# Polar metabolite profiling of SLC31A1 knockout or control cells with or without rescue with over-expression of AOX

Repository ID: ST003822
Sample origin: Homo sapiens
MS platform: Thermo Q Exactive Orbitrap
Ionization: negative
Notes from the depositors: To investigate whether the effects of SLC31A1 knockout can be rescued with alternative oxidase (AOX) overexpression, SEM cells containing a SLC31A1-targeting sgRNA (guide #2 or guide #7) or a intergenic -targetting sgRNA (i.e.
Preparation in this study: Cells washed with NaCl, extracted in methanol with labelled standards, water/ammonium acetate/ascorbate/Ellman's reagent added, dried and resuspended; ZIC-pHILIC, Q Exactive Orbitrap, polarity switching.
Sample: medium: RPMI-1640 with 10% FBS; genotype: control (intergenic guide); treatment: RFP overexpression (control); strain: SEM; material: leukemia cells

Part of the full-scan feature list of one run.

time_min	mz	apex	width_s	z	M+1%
3.07	161.009	8.1e5	13	-	-
3.07	133.995	4.6e5	66	-	-
3.07	71.014	3.0e5	15	-	-
3.07	448.921	2.9e5	16	-	-
3.07	215.056	1.7e5	9	-	-
3.07	174.997	1.7e5	23	-	-
3.07	404.930	1.5e5	12	-	-
3.07	199.961	1.4e5	7	-	-
3.07	73.029	1.0e5	6	-	-
3.07	297.048	7.7e4	6	-	-
3.09	462.902	2.3e5	28	-	-
3.09	552.936	1.6e5	9	-	-
3.10	89.024	1.1e6	22	-	-
3.10	366.979	8.8e5	25	-	-
3.10	396.999	8.7e5	27	-	-
3.10	367.971	6.3e5	27	1	14
3.10	128.035	5.1e5	145	-	-
3.10	151.005	5.1e5	68	-	-
3.10	179.992	4.6e5	65	-	-
3.10	155.976	3.7e5	15	-	-
3.10	106.996	2.8e5	4	-	-
3.10	177.997	2.2e5	18	-	-
3.10	113.960	1.9e5	13	-	-
3.10	185.028	1.8e5	10	-	-
3.10	221.022	1.2e5	6	-	-
3.10	131.035	1.2e5	26	-	-
3.12	274.984	1.5e6	26	-	-
3.12	229.954	5.2e5	9	-	-
3.12	150.986	4.7e5	25	-	-
3.12	178.984	4.0e5	6	-	-
3.12	856.887	3.7e5	15	-	-
3.12	171.030	2.6e5	12	-	-
3.12	414.920	2.5e5	25	-	-
3.12	145.051	1.6e5	26	-	-
3.12	96.999	1.4e5	6	-	-
3.12	141.020	1.3e5	13	-	-
3.12	449.922	8.7e4	4	-	-
3.15	184.953	4.8e5	12	-	-
3.15	216.933	3.9e5	25	-	-
3.15	184.969	3.8e5	12	-	-
3.15	133.051	3.1e5	13	-	-
3.15	137.036	2.2e5	42	-	-
3.15	155.989	1.6e5	6	-	-
3.15	294.969	1.3e5	6	-	-
3.15	301.995	1.2e5	6	-	-
3.15	325.020	1.2e5	9	-	-
3.15	262.962	1.1e5	12	-	-
3.17	854.889	1.5e6	15	-	-
3.17	152.972	1.5e6	37	-	-
3.17	167.989	6.4e5	42	-	-
3.17	876.870	3.9e5	13	-	-
3.17	87.045	3.3e5	21	-	-
3.17	426.707	2.9e5	10	-	-
3.17	125.997	2.2e5	13	-	-
3.20	123.009	1.4e6	10	-	-
3.20	430.930	9.8e5	21	1	23
3.20	151.964	9.2e5	28	-	-
3.20	153.007	8.8e5	16	-	-
3.20	156.966	8.6e5	24	-	-
3.20	855.892	6.4e5	12	-	-
3.20	122.994	5.6e5	15	-	-
3.20	139.989	5.4e5	7	-	-
3.20	106.996	4.5e5	6	-	-
3.20	145.015	4.3e5	133	-	-
3.20	427.174	3.6e5	13	-	-
3.20	106.736	3.4e5	18	-	-
3.20	169.008	3.4e5	13	-	-
3.20	108.995	2.8e5	10	-	-
3.20	886.860	2.6e5	16	-	-
3.20	88.004	2.0e5	97	-	-
3.22	293.968	1.6e6	24	-	-
3.22	94.996	6.9e5	7	-	-
3.22	141.955	3.9e5	16	-	-
3.22	82.996	3.0e5	18	-	-
3.22	844.898	3.0e5	6	-	-
3.22	167.959	3.0e5	19	-	-
3.22	85.030	2.7e5	44	-	-
3.22	83.991	2.1e5	10	-	-
3.22	178.930	2.0e5	13	-	-
3.22	80.980	1.8e5	10	-	-
3.24	322.981	3.5e5	13	-	-
3.24	394.752	2.8e5	3	-	-
3.24	299.041	1.3e5	9	-	-
3.25	184.970	5.0e5	12	-	-
3.25	165.997	3.2e5	69	-	-
3.25	153.986	2.7e5	6	-	-
3.25	185.029	2.2e5	7	-	-
3.27	619.961	2.6e5	6	-	-
3.27	170.958	1.5e6	34	-	-
3.27	136.994	1.2e6	18	-	-
3.27	230.947	9.1e5	27	-	-
3.27	136.004	7.2e5	24	-	-
3.27	153.989	6.5e5	13	-	-
3.27	383.951	5.8e5	19	-	-
3.27	155.963	5.7e5	16	-	-
3.27	138.002	4.2e5	4	-	-
3.27	151.993	3.6e5	7	-	-
3.27	200.956	3.4e5	19	-	-
3.27	109.987	3.2e5	10	-	-
3.27	112.987	3.0e5	6	-	-
3.27	127.968	2.9e5	13	-	-
3.27	152.939	2.9e5	9	-	-
3.27	335.947	2.5e5	7	-	-
3.27	620.957	2.2e5	4	-	-
3.29	294.961	1.6e6	27	-	-
3.30	139.964	5.4e5	16	-	-
3.30	87.009	4.4e5	6	-	-
3.30	140.971	4.2e5	10	-	-
3.32	73.029	1.1e6	9	-	-
3.32	87.885	1.1e6	6	-	-
3.32	190.970	6.8e5	13	-	-
3.32	168.966	6.2e5	7	-	-
3.32	155.976	6.0e5	9	-	-
3.32	149.994	4.9e5	71	-	-
3.32	231.955	4.7e5	6	-	-
3.35	120.009	8.1e5	34	-	-
3.35	127.976	4.2e5	18	-	-
3.37	220.019	1.3e6	84	-	-
3.37	114.968	8.1e5	7	-	-
3.37	215.988	7.1e5	6	-	-
3.37	154.994	6.2e5	10	-	-
3.37	302.967	5.7e5	15	-	-
3.40	106.996	1.7e6	12	-	-
3.40	128.964	1.6e6	12	-	-
3.40	185.961	1.4e6	28	-	-
3.40	261.974	9.5e5	6	-	-
3.41	307.015	7.0e5	6	-	-
3.42	258.097	1.2e6	7	-	-
3.42	126.990	7.1e5	9	-	-
3.42	108.004	6.5e5	12	-	-
3.44	394.883	7.5e5	3	-	-
3.44	123.009	1.4e6	22	-	-
3.44	261.958	1.1e6	15	-	-
3.44	127.972	1.0e6	28	-	-
3.44	168.046	8.9e5	10	-	-
3.44	138.002	5.5e5	6	-	-
3.47	395.169	1.6e6	7	-	-
3.47	175.982	1.1e6	15	-	-
3.47	112.987	1.0e6	9	-	-
3.47	197.006	8.4e5	7	-	-
3.49	154.994	1.2e6	12	-	-
3.49	234.985	1.1e6	7	-	-
3.49	154.048	7.3e5	9	-	-
3.51	306.957	1.1e6	6	-	-
3.52	138.992	1.7e6	6	-	-
3.52	824.912	1.6e6	24	-	-
3.52	197.481	1.5e6	12	-	-
3.52	424.000	1.3e6	6	-	-
3.52	380.010	8.3e5	9	-	-
3.52	141.985	7.4e5	6	-	-
3.52	275.013	7.4e5	12	-	-
3.52	307.128	7.2e5	8	-	-
3.57	153.988	1.5e6	12	-	-
3.57	138.980	1.5e6	6	-	-
3.57	175.976	8.7e5	7	-	-
3.57	139.030	8.6e5	19	-	-
3.59	286.972	1.0e6	9	-	-
3.62	618.958	1.6e6	24	-	-
3.62	188.984	1.1e6	18	-	-
3.62	78.906	8.7e5	19	-	-
3.64	185.961	1.2e6	9	-	-
3.66	261.228	6.7e5	9	-	-
3.67	138.980	1.7e6	6	-	-
3.67	229.016	1.4e6	7	-	-
3.67	261.958	1.1e6	6	-	-
3.67	302.016	8.0e5	7	-	-
3.69	260.013	8.0e5	16	-	-
3.71	243.989	9.0e5	18	-	-
3.72	257.937	1.8e6	4	-	-
3.72	241.974	1.5e6	10	-	-
3.72	175.982	1.5e6	7	-	-
3.72	235.978	1.4e6	7	-	-
3.72	76.748	8.0e5	18	-	-
3.74	294.961	9.5e5	6	-	-
3.77	228.008	1.7e6	14	-	-
3.77	200.984	1.6e6	6	-	-
3.77	273.984	1.3e6	7	-	-
3.79	302.015	7.8e5	7	-	-
3.79	87.996	1.7e6	9	-	-
3.79	229.016	1.5e6	6	-	-
3.79	307.128	9.0e5	9	-	-
3.82	194.011	1.4e6	9	-	-
3.82	155.989	1.1e6	6	-	-
3.82	306.842	1.1e6	15	-	-
3.82	88.107	7.5e5	9	-	-
3.84	275.013	1.2e6	4	-	-
3.87	206.990	1.4e6	10	-	-
3.87	246.986	1.2e6	4	-	-
3.89	112.987	1.7e6	22	-	-
3.89	140.990	1.3e6	9	-	-
3.89	156.996	1.3e6	10	-	-
3.91	260.013	9.4e5	13	-	-
3.92	155.967	1.7e6	19	-	-
3.92	618.959	1.5e6	9	-	-
3.92	189.979	1.5e6	18	-	-
3.92	138.942	1.3e6	30	-	-
3.99	243.989	1.1e6	19	-	-
3.99	76.748	9.8e5	12	-	-
4.01	228.998	1.1e6	28	-	-
4.01	78.906	1.0e6	9	-	-
